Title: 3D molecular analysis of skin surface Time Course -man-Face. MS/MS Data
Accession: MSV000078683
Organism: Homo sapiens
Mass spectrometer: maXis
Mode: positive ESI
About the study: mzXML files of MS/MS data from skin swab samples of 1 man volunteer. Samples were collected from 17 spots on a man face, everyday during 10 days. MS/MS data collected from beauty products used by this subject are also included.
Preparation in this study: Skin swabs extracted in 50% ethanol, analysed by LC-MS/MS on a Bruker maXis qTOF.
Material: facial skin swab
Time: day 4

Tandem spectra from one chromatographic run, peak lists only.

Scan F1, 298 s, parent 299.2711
{120.082, 0.23}|{123.071, 0.23}|{124.919, 0.24}|{165.939, 0.21}|{181.161, 0.26}|{182.127, 0.22}|{189.235, 0.27}|{214.215, 0.18}|{238.227, 0.19}|{239.115, 0.20}|{240.123, 0.21}|{240.231, 0.40}|{241.225, 0.20}|{268.267, 0.32}|{280.261, 1.00}|{281.264, 0.22}|{284.184, 0.23}|{297.250, 0.21}

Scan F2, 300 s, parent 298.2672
{142.937, 0.19}|{200.210, 0.24}|{204.983, 0.21}|{216.935, 0.25}|{220.116, 0.25}|{221.234, 0.24}|{237.220, 0.21}|{239.238, 0.24}|{255.117, 0.24}|{257.250, 0.22}|{259.260, 0.17}|{260.318, 0.20}|{278.244, 0.20}|{280.260, 1.00}|{281.267, 0.25}|{296.152, 0.26}|{296.230, 0.21}|{296.265, 0.18}

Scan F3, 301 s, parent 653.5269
{151.095, 0.31}|{202.126, 0.34}|{223.111, 0.29}|{223.153, 0.31}|{243.118, 0.30}|{248.074, 0.36}|{280.266, 0.30}|{316.301, 0.32}|{335.125, 0.32}|{335.224, 0.71}|{338.267, 1.00}|{339.272, 0.76}|{495.280, 0.29}|{531.308, 0.29}|{609.259, 0.32}|{611.220, 0.32}|{650.336, 0.38}|{651.305, 0.30}

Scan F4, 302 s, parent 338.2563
{115.092, 0.81}|{136.034, 0.45}|{141.880, 0.55}|{168.118, 0.45}|{211.089, 0.79}|{257.242, 0.53}|{258.104, 0.88}|{265.090, 0.97}|{296.145, 0.71}|{303.194, 0.83}|{309.927, 0.55}|{318.198, 0.90}|{336.194, 1.00}|{336.228, 0.86}

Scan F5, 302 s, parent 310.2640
{119.078, 0.50}|{123.084, 1.00}|{191.140, 0.48}|{197.010, 0.67}|{223.144, 0.96}|{235.198, 0.56}|{236.932, 0.71}|{248.246, 0.75}|{255.117, 0.73}|{274.027, 0.50}|{275.214, 0.69}|{290.263, 0.75}|{291.191, 0.77}|{292.189, 0.94}|{293.180, 0.75}|{293.210, 0.25}|{307.961, 0.27}|{308.191, 0.79}

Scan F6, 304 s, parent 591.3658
{135.056, 0.33}|{221.115, 0.34}|{254.253, 0.35}|{277.137, 0.31}|{293.203, 0.44}|{306.140, 0.36}|{319.153, 0.42}|{335.227, 0.33}|{337.241, 0.32}|{386.278, 0.35}|{452.150, 0.38}|{455.253, 0.38}|{533.342, 0.33}|{573.368, 0.44}|{576.315, 0.31}|{588.834, 0.38}|{589.309, 1.00}|{589.665, 0.32}

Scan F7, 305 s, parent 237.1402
{145.027, 0.52}|{151.144, 0.75}|{201.813, 0.12}|{209.948, 0.56}|{215.037, 1.00}|{235.132, 0.40}

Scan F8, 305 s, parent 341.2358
{130.054, 0.55}|{159.076, 0.52}|{174.989, 0.40}|{177.162, 0.34}|{187.078, 0.46}|{213.124, 0.35}|{217.132, 0.36}|{224.115, 0.54}|{224.138, 0.56}|{240.233, 1.00}|{243.083, 0.39}|{277.146, 0.50}|{281.099, 0.52}|{285.915, 0.44}|{293.115, 0.39}|{295.217, 0.38}|{301.108, 0.57}|{339.273, 0.38}

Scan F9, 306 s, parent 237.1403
{137.097, 0.77}|{193.176, 0.75}|{193.993, 0.42}|{211.850, 1.00}|{221.154, 0.69}|{235.127, 0.90}|{235.156, 0.23}

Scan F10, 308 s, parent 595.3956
{114.054, 0.15}|{145.082, 0.12}|{169.045, 0.15}|{181.866, 0.13}|{191.060, 0.12}|{201.171, 0.12}|{214.865, 0.12}|{217.135, 0.13}|{223.150, 0.12}|{241.098, 0.14}|{278.147, 0.14}|{310.271, 1.00}|{311.281, 0.31}|{380.009, 0.16}|{409.222, 0.15}|{514.753, 0.14}|{587.221, 0.14}|{593.359, 0.15}

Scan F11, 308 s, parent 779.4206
{227.122, 1.00}|{244.961, 0.84}|{251.057, 0.88}|{269.041, 0.74}|{307.084, 0.90}|{358.042, 0.88}|{366.242, 0.74}|{373.223, 0.86}|{374.173, 0.94}|{389.264, 1.00}|{521.353, 0.80}|{561.070, 0.74}|{669.055, 0.80}|{719.427, 0.82}|{736.023, 0.92}|{760.489, 0.76}|{761.433, 0.80}|{777.444, 0.76}

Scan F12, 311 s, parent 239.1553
{76.971, 0.47}|{105.030, 0.39}|{111.041, 0.45}|{116.126, 0.40}|{133.102, 0.43}|{161.101, 0.48}|{174.934, 0.13}|{190.060, 0.61}|{195.100, 0.46}|{212.059, 0.47}|{222.031, 0.39}|{237.111, 1.00}|{237.150, 0.35}|{237.226, 0.37}

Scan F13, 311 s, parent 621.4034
{110.941, 0.77}|{114.027, 0.75}|{169.063, 0.62}|{189.169, 0.82}|{199.119, 0.97}|{244.946, 0.88}|{277.215, 0.75}|{301.122, 0.72}|{304.280, 0.73}|{310.270, 0.75}|{320.221, 0.67}|{321.141, 0.77}|{331.190, 0.67}|{419.220, 0.73}|{448.239, 1.00}|{546.006, 0.72}|{606.305, 0.67}|{619.347, 0.68}

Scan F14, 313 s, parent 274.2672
{109.102, 0.17}|{123.119, 0.16}|{183.028, 0.12}|{205.006, 0.20}|{211.257, 0.14}|{212.227, 0.15}|{215.096, 0.18}|{219.750, 0.19}|{223.097, 0.16}|{226.259, 0.15}|{234.961, 0.15}|{241.006, 0.13}|{244.853, 0.22}|{254.247, 0.15}|{256.180, 0.14}|{256.261, 1.00}|{257.263, 0.32}|{258.793, 0.13}

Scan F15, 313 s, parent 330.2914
{98.095, 0.16}|{135.054, 0.20}|{143.111, 0.19}|{148.051, 0.18}|{154.877, 0.21}|{174.992, 0.18}|{247.163, 0.20}|{250.894, 0.22}|{251.203, 0.16}|{262.252, 0.17}|{264.268, 0.25}|{277.252, 0.18}|{287.122, 0.19}|{288.111, 0.16}|{291.078, 0.17}|{293.234, 0.18}|{294.279, 1.00}|{295.285, 0.32}

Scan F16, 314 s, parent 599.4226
{101.095, 0.41}|{133.980, 0.37}|{143.099, 0.33}|{175.131, 0.52}|{176.128, 0.36}|{227.128, 0.41}|{233.173, 0.37}|{245.071, 0.38}|{291.219, 0.33}|{369.178, 0.40}|{397.817, 0.45}|{427.213, 0.31}|{542.400, 0.32}|{567.319, 0.38}|{584.328, 0.44}|{596.340, 1.00}|{597.291, 0.33}|{597.357, 0.38}

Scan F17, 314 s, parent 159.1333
{131.940, 0.39}|{141.956, 0.36}|{142.108, 0.38}|{159.135, 1.00}

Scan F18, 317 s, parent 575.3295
{107.086, 0.36}|{163.074, 0.47}|{227.125, 1.00}|{229.139, 0.36}|{245.140, 0.60}|{319.210, 0.35}|{352.291, 0.37}|{355.129, 0.43}|{369.235, 0.65}|{385.222, 0.39}|{387.230, 0.73}|{416.424, 0.39}|{455.289, 0.34}|{499.234, 0.35}|{511.322, 0.37}|{519.333, 0.38}|{539.321, 0.78}|{557.322, 0.48}

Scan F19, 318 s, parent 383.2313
{135.079, 0.17}|{191.090, 0.18}|{209.208, 0.15}|{231.101, 0.15}|{235.137, 0.16}|{245.067, 0.16}|{247.093, 0.16}|{275.204, 0.20}|{317.903, 0.15}|{346.830, 0.18}|{349.254, 0.16}|{365.127, 0.15}|{365.317, 0.20}|{367.260, 0.40}|{381.189, 0.15}|{381.221, 0.17}|{381.261, 0.85}|{383.237, 1.00}

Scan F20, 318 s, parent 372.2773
{102.037, 0.23}|{114.076, 0.18}|{135.116, 0.19}|{139.115, 0.24}|{159.073, 0.21}|{229.190, 0.18}|{257.861, 0.19}|{268.203, 0.22}|{287.195, 0.15}|{313.162, 0.17}|{325.190, 0.16}|{333.211, 0.16}|{336.299, 0.17}|{345.656, 0.29}|{353.245, 0.16}|{355.256, 1.00}|{356.268, 0.35}|{370.356, 0.20}

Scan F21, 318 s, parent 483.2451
{126.098, 0.12}|{137.096, 0.11}|{143.084, 0.14}|{239.134, 0.13}|{259.099, 0.11}|{276.116, 0.12}|{278.203, 0.11}|{283.185, 0.16}|{295.207, 0.12}|{298.980, 0.16}|{304.168, 0.20}|{324.201, 0.13}|{347.286, 0.13}|{350.192, 0.18}|{358.189, 0.14}|{373.696, 0.12}|{437.154, 0.14}|{483.252, 1.00}

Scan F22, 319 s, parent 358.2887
{141.944, 0.50}|{222.936, 0.35}|{227.128, 0.32}|{236.987, 0.33}|{241.061, 0.35}|{245.111, 0.45}|{249.150, 1.00}|{263.120, 0.33}|{267.158, 0.35}|{279.014, 0.43}|{279.227, 0.37}|{281.209, 0.34}|{288.921, 0.65}|{294.282, 0.63}|{298.805, 0.39}|{299.218, 0.39}|{339.302, 0.39}|{344.347, 0.32}

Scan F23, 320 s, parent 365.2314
{132.072, 0.39}|{151.039, 0.51}|{211.092, 0.39}|{217.120, 0.44}|{219.137, 0.46}|{250.166, 0.39}|{251.143, 0.47}|{297.685, 0.51}|{301.146, 0.41}|{326.207, 0.54}|{327.085, 0.39}|{327.218, 0.39}|{329.259, 0.68}|{350.226, 0.41}|{350.692, 0.39}|{362.273, 0.47}|{363.175, 0.43}|{363.209, 1.00}

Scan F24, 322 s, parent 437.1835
{78.040, 0.61}|{97.008, 0.70}|{209.110, 0.56}|{219.096, 0.71}|{271.014, 0.62}|{271.824, 1.00}|{309.815, 0.55}|{323.929, 0.62}|{331.749, 0.56}|{351.181, 0.73}|{357.277, 0.79}|{365.147, 0.65}|{392.282, 0.58}|{403.262, 0.65}|{417.278, 0.59}|{417.876, 0.68}|{435.232, 0.68}|{435.280, 0.86}

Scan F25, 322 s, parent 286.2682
{94.061, 0.04}|{182.823, 0.04}|{193.159, 0.04}|{213.272, 0.04}|{227.146, 0.04}|{236.146, 0.04}|{238.253, 0.10}|{243.229, 0.04}|{245.083, 0.05}|{250.176, 0.05}|{250.246, 0.05}|{251.244, 0.03}|{258.812, 0.04}|{259.132, 0.04}|{259.174, 0.04}|{268.264, 1.00}|{269.266, 0.12}|{270.265, 0.06}

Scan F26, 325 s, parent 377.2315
{110.068, 1.00}|{124.088, 0.39}|{125.828, 0.34}|{156.075, 0.43}|{178.838, 0.30}|{198.056, 0.30}|{231.126, 0.29}|{255.998, 0.54}|{259.135, 0.35}|{267.139, 0.28}|{285.303, 0.34}|{311.121, 0.48}|{312.119, 0.42}|{319.193, 0.41}|{321.141, 0.45}|{334.284, 0.33}|{335.125, 0.36}|{362.262, 0.35}

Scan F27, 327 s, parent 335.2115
{138.988, 0.45}|{143.035, 0.15}|{146.098, 0.71}|{220.881, 0.73}|{239.201, 0.44}|{240.203, 1.00}|{248.284, 0.40}|{248.908, 0.56}|{279.127, 0.73}|{283.202, 0.35}|{316.393, 0.87}|{320.221, 0.62}|{322.887, 0.62}|{333.185, 0.98}

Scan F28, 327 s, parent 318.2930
{93.073, 0.06}|{106.085, 0.07}|{117.993, 0.07}|{204.135, 0.06}|{206.196, 0.06}|{227.077, 0.09}|{243.726, 0.08}|{253.254, 0.06}|{254.288, 0.06}|{257.264, 0.08}|{257.813, 0.06}|{264.264, 0.06}|{270.281, 0.07}|{282.271, 0.20}|{283.269, 0.06}|{300.289, 0.35}|{301.291, 0.07}|{316.322, 1.00}

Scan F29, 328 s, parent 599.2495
{76.901, 0.24}|{142.940, 0.68}|{199.175, 0.25}|{201.174, 0.23}|{256.278, 0.31}|{266.176, 0.31}|{276.199, 0.27}|{285.138, 0.31}|{303.197, 0.23}|{311.123, 1.00}|{312.137, 0.42}|{445.072, 0.26}|{462.270, 0.31}|{489.922, 0.24}|{546.685, 0.24}|{563.345, 0.24}|{595.352, 0.24}|{597.319, 0.56}

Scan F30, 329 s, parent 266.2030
{110.973, 0.02}|{121.080, 0.02}|{149.098, 0.17}|{149.132, 0.14}|{157.871, 0.06}|{184.160, 0.14}|{201.067, 0.08}|{209.156, 0.13}|{223.174, 0.25}|{228.269, 0.14}|{233.203, 0.15}|{249.232, 0.19}|{251.042, 0.17}|{259.728, 0.18}|{266.205, 1.00}

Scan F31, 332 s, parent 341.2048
{107.070, 0.23}|{153.096, 0.26}|{225.224, 0.22}|{226.253, 0.25}|{227.119, 0.21}|{240.229, 0.29}|{297.177, 0.21}|{305.113, 0.22}|{308.295, 1.00}|{323.112, 0.26}|{323.122, 0.23}|{324.251, 0.29}|{326.196, 0.25}|{326.304, 0.60}|{338.826, 0.27}|{339.110, 0.35}|{339.260, 0.48}|{341.206, 0.39}

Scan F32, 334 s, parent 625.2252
{142.936, 0.13}|{149.060, 0.13}|{311.119, 0.21}|{311.145, 0.13}|{311.218, 0.12}|{312.123, 0.11}|{313.173, 0.12}|{313.314, 0.11}|{337.048, 0.12}|{337.104, 1.00}|{337.235, 0.11}|{338.106, 0.17}|{352.211, 0.11}|{421.273, 0.11}|{465.262, 0.11}|{489.279, 0.11}|{605.825, 0.11}|{623.393, 0.11}

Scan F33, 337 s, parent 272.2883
{110.070, 0.25}|{120.835, 0.29}|{161.085, 0.32}|{162.085, 0.48}|{164.154, 0.63}|{167.099, 0.56}|{171.867, 0.54}|{192.192, 0.37}|{229.211, 0.32}|{230.222, 0.36}|{234.085, 0.32}|{238.150, 0.43}|{239.201, 0.47}|{242.268, 0.38}|{248.233, 0.18}|{255.177, 0.44}|{255.209, 0.17}|{270.315, 1.00}

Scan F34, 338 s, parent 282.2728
{87.082, 0.47}|{105.069, 0.54}|{123.082, 0.54}|{165.934, 0.42}|{175.155, 0.52}|{181.856, 0.54}|{218.198, 0.44}|{219.134, 0.45}|{239.134, 0.43}|{240.219, 0.46}|{242.157, 0.67}|{252.266, 1.00}|{255.104, 0.43}|{264.274, 0.75}|{265.245, 0.45}|{266.293, 0.42}|{267.165, 0.47}|{273.151, 0.54}

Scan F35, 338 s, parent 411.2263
{160.009, 0.49}|{239.131, 0.64}|{259.010, 0.56}|{269.133, 0.51}|{270.133, 0.73}|{283.165, 0.57}|{295.190, 0.61}|{297.204, 0.48}|{299.156, 0.56}|{305.103, 0.63}|{307.039, 0.46}|{322.780, 0.57}|{333.716, 0.77}|{343.130, 1.00}|{370.284, 0.48}|{387.880, 0.64}|{409.094, 0.65}|{409.240, 0.64}

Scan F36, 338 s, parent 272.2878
{97.079, 0.12}|{109.931, 0.08}|{159.953, 0.16}|{178.144, 0.13}|{188.160, 0.11}|{207.143, 0.09}|{217.194, 0.15}|{221.945, 0.14}|{229.115, 0.12}|{229.215, 0.09}|{255.235, 0.10}|{270.218, 0.16}|{270.315, 1.00}

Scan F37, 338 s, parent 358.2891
{104.069, 0.61}|{107.084, 0.67}|{122.083, 0.77}|{194.126, 0.62}|{222.025, 0.55}|{244.146, 1.00}|{251.197, 0.50}|{293.212, 0.48}|{293.237, 0.50}|{294.206, 0.58}|{304.245, 0.67}|{312.360, 0.64}|{319.228, 0.47}|{323.123, 0.65}|{339.255, 0.58}|{340.282, 0.50}|{356.192, 0.70}|{356.290, 0.67}

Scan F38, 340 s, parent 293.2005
{107.049, 0.69}|{137.132, 0.62}|{164.085, 0.59}|{179.134, 0.58}|{181.060, 0.15}|{205.092, 0.53}|{219.102, 0.65}|{219.205, 0.34}|{233.158, 0.51}|{251.077, 0.73}|{275.056, 0.58}|{277.905, 0.65}|{291.161, 0.54}|{291.187, 1.00}

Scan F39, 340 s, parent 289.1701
{103.071, 0.57}|{136.952, 0.71}|{153.089, 1.00}|{155.142, 0.67}|{193.088, 0.90}|{195.167, 0.96}|{198.199, 0.88}|{247.109, 0.73}|{269.218, 0.71}|{270.267, 0.77}|{271.152, 0.71}|{273.191, 0.84}|{286.262, 0.80}|{287.197, 0.67}|{287.222, 0.94}

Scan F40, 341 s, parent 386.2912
{113.073, 0.23}|{124.921, 0.15}|{136.915, 0.11}|{154.936, 0.12}|{159.075, 0.36}|{235.189, 0.14}|{253.289, 0.13}|{271.224, 0.11}|{305.116, 0.12}|{323.131, 0.12}|{329.675, 0.13}|{339.215, 0.11}|{343.124, 0.21}|{345.926, 0.11}|{369.277, 1.00}|{370.279, 0.38}|{383.225, 0.12}|{384.308, 0.29}

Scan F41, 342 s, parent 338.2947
{97.064, 0.58}|{105.069, 0.68}|{125.021, 0.75}|{135.084, 0.77}|{203.782, 0.62}|{234.189, 0.10}|{250.229, 0.40}|{263.239, 1.00}|{264.112, 0.70}|{271.817, 0.73}|{299.169, 0.63}|{317.180, 0.72}|{319.216, 0.85}|{321.226, 0.18}|{322.201, 0.15}|{335.212, 0.73}|{336.220, 0.85}|{336.291, 0.58}

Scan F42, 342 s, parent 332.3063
{147.115, 0.98}|{153.052, 0.92}|{158.983, 0.84}|{184.133, 0.96}|{217.147, 0.82}|{261.064, 0.78}|{273.105, 0.73}|{278.270, 0.73}|{288.103, 0.84}|{289.151, 0.98}|{294.278, 0.82}|{296.295, 0.69}|{297.338, 0.67}|{302.851, 0.82}|{314.298, 0.94}|{314.343, 0.67}|{315.307, 0.65}|{330.253, 1.00}

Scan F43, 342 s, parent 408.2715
{138.028, 0.78}|{151.835, 0.56}|{162.011, 0.72}|{223.135, 0.86}|{230.062, 0.75}|{247.128, 0.58}|{258.143, 0.63}|{263.187, 0.84}|{268.255, 0.78}|{315.194, 0.84}|{342.230, 0.61}|{343.130, 1.00}|{361.190, 0.66}|{365.169, 0.56}|{373.119, 0.56}|{391.226, 0.59}|{402.442, 0.64}|{406.148, 0.67}

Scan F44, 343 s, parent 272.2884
{80.098, 0.50}|{110.104, 0.36}|{113.132, 0.43}|{151.108, 0.32}|{159.103, 0.42}|{160.124, 0.40}|{170.092, 0.44}|{179.147, 0.40}|{188.939, 0.31}|{201.199, 0.33}|{213.127, 0.34}|{216.185, 0.36}|{225.069, 0.30}|{229.224, 1.00}|{229.850, 0.39}|{229.956, 0.40}|{254.113, 0.37}|{270.322, 0.46}

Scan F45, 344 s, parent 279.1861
{93.071, 0.52}|{114.951, 0.67}|{133.104, 0.73}|{135.999, 0.58}|{150.048, 0.95}|{189.155, 0.44}|{193.189, 0.52}|{210.878, 0.73}|{211.071, 0.98}|{214.101, 0.95}|{245.229, 0.44}|{261.118, 0.36}|{261.180, 0.48}|{277.178, 1.00}

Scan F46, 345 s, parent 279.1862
{107.084, 0.82}|{110.907, 0.53}|{125.133, 0.68}|{135.118, 0.63}|{137.134, 1.00}|{163.069, 0.61}|{180.939, 0.86}|{219.187, 0.58}|{221.127, 0.93}|{233.127, 0.60}|{233.237, 0.53}|{242.963, 0.77}|{243.201, 0.81}|{261.116, 0.81}|{263.239, 0.74}|{277.086, 0.67}|{277.174, 0.89}|{277.215, 0.72}

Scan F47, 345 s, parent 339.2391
{155.179, 0.22}|{156.989, 0.29}|{161.133, 0.25}|{183.063, 0.21}|{213.115, 0.41}|{226.038, 0.22}|{281.171, 0.31}|{297.208, 0.25}|{298.152, 0.35}|{299.167, 0.20}|{304.158, 0.28}|{307.214, 0.23}|{319.235, 0.22}|{321.255, 0.32}|{336.898, 0.23}|{337.104, 0.22}|{337.194, 0.25}|{337.236, 1.00}

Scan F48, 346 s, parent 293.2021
{94.067, 0.17}|{158.958, 0.49}|{171.121, 0.60}|{203.172, 0.62}|{224.123, 0.61}|{236.923, 0.34}|{254.224, 0.44}|{255.136, 0.47}|{275.197, 1.00}|{277.182, 0.53}|{277.215, 0.55}|{277.755, 0.38}|{278.230, 0.42}|{279.995, 0.29}|{281.136, 0.54}|{291.100, 0.30}|{291.184, 0.94}|{291.190, 0.30}

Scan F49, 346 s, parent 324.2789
{106.038, 0.28}|{142.994, 0.31}|{187.059, 0.15}|{189.152, 0.29}|{192.244, 0.19}|{196.099, 0.33}|{199.003, 0.33}|{205.160, 0.31}|{219.179, 0.41}|{263.126, 0.38}|{264.076, 0.26}|{278.253, 0.31}|{285.270, 1.00}|{291.223, 0.44}|{309.268, 0.31}

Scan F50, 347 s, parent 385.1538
{151.095, 0.60}|{181.083, 0.62}|{199.171, 0.57}|{219.213, 0.62}|{235.130, 0.57}|{238.073, 0.56}|{249.178, 0.54}|{265.121, 0.65}|{271.157, 0.63}|{281.252, 0.57}|{284.220, 0.54}|{303.224, 0.60}|{308.295, 0.59}|{309.295, 0.69}|{315.188, 1.00}|{315.221, 0.59}|{369.279, 0.63}|{383.243, 0.59}

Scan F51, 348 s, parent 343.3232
{107.069, 0.52}|{183.094, 0.34}|{217.809, 0.36}|{227.046, 0.29}|{232.222, 0.43}|{240.236, 0.28}|{261.253, 0.39}|{282.278, 1.00}|{298.725, 0.25}|{308.274, 0.27}|{309.239, 0.30}|{320.655, 0.33}|{326.311, 0.50}|{327.232, 0.38}|{327.271, 0.28}|{328.277, 0.29}|{341.188, 0.27}|{341.264, 0.75}

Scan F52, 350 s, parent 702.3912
{127.070, 0.52}|{259.208, 0.53}|{272.135, 0.46}|{327.070, 0.50}|{355.152, 0.59}|{356.147, 1.00}|{357.131, 0.45}|{377.286, 0.57}|{429.188, 0.61}|{439.112, 0.47}|{461.149, 0.54}|{499.203, 0.48}|{664.075, 0.53}|{679.141, 0.53}|{686.323, 0.68}|{699.380, 0.49}|{699.689, 0.57}|{699.905, 0.51}

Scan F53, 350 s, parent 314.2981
{111.081, 0.17}|{125.026, 0.19}|{135.128, 0.16}|{141.994, 0.14}|{149.055, 0.17}|{149.072, 0.16}|{156.058, 0.15}|{249.172, 0.12}|{266.222, 0.13}|{276.096, 0.18}|{278.227, 0.16}|{279.290, 0.13}|{287.887, 0.14}|{294.220, 0.14}|{296.295, 1.00}|{297.139, 0.15}|{297.302, 0.24}|{298.293, 0.15}

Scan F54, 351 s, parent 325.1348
{121.105, 0.40}|{142.937, 0.54}|{144.938, 0.54}|{179.064, 0.44}|{181.081, 0.36}|{204.018, 0.53}|{211.080, 0.41}|{231.223, 0.44}|{267.265, 0.31}|{295.262, 0.40}|{303.288, 0.61}|{307.165, 0.71}|{308.205, 0.50}|{308.292, 0.60}|{309.240, 0.64}|{309.300, 0.51}|{310.310, 1.00}|{323.205, 0.84}

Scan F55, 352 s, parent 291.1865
{215.937, 0.69}|{232.769, 0.51}|{234.960, 0.69}|{238.215, 0.76}|{255.238, 0.71}|{271.184, 0.82}|{277.222, 0.69}|{286.990, 0.69}|{289.175, 1.00}

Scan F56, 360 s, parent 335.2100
{136.931, 0.39}|{195.832, 0.52}|{215.206, 0.42}|{223.081, 0.43}|{253.159, 0.29}|{253.218, 1.00}|{254.211, 0.39}|{259.237, 0.41}|{264.031, 0.47}|{276.963, 0.25}|{277.152, 0.31}|{293.227, 0.37}|{295.224, 0.41}|{318.215, 0.30}|{319.231, 0.36}|{319.747, 0.41}|{333.157, 0.32}|{333.194, 0.29}

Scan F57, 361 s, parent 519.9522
{91.053, 0.58}|{95.087, 0.60}|{206.159, 0.61}|{221.139, 0.58}|{236.139, 0.57}|{275.154, 0.58}|{349.239, 0.56}|{357.139, 0.60}|{393.193, 0.68}|{437.331, 0.69}|{439.356, 0.69}|{442.162, 0.58}|{467.118, 0.58}|{506.339, 0.51}|{517.238, 0.79}|{517.313, 0.62}|{518.255, 1.00}|{518.315, 0.71}

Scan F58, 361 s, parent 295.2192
{123.117, 0.11}|{133.099, 0.19}|{138.897, 0.15}|{159.111, 0.13}|{164.195, 0.12}|{172.115, 0.12}|{180.077, 0.14}|{200.170, 0.13}|{217.038, 0.10}|{226.939, 0.12}|{238.214, 0.15}|{251.177, 0.12}|{253.137, 0.21}|{261.186, 0.12}|{276.205, 0.13}|{279.197, 0.13}|{287.991, 0.14}|{293.205, 1.00}

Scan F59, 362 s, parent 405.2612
{107.053, 0.84}|{136.085, 0.63}|{181.995, 0.63}|{208.135, 0.75}|{289.185, 0.52}|{291.161, 0.51}|{293.199, 1.00}|{318.194, 0.61}|{335.212, 0.57}|{341.181, 0.57}|{357.380, 0.72}|{359.033, 0.60}|{368.321, 0.52}|{371.237, 0.58}|{402.182, 0.58}|{403.189, 0.69}|{403.246, 1.00}|{403.359, 0.66}

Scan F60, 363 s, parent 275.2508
{107.081, 0.69}|{149.135, 0.67}|{161.133, 0.56}|{163.149, 1.00}|{175.104, 0.70}|{175.143, 0.62}|{177.133, 0.64}|{178.989, 0.64}|{195.142, 0.53}|{196.130, 0.61}|{207.141, 0.66}|{215.183, 0.77}|{217.173, 0.67}|{218.892, 0.70}|{222.122, 0.56}|{235.177, 0.61}|{260.222, 0.52}|{273.147, 0.59}
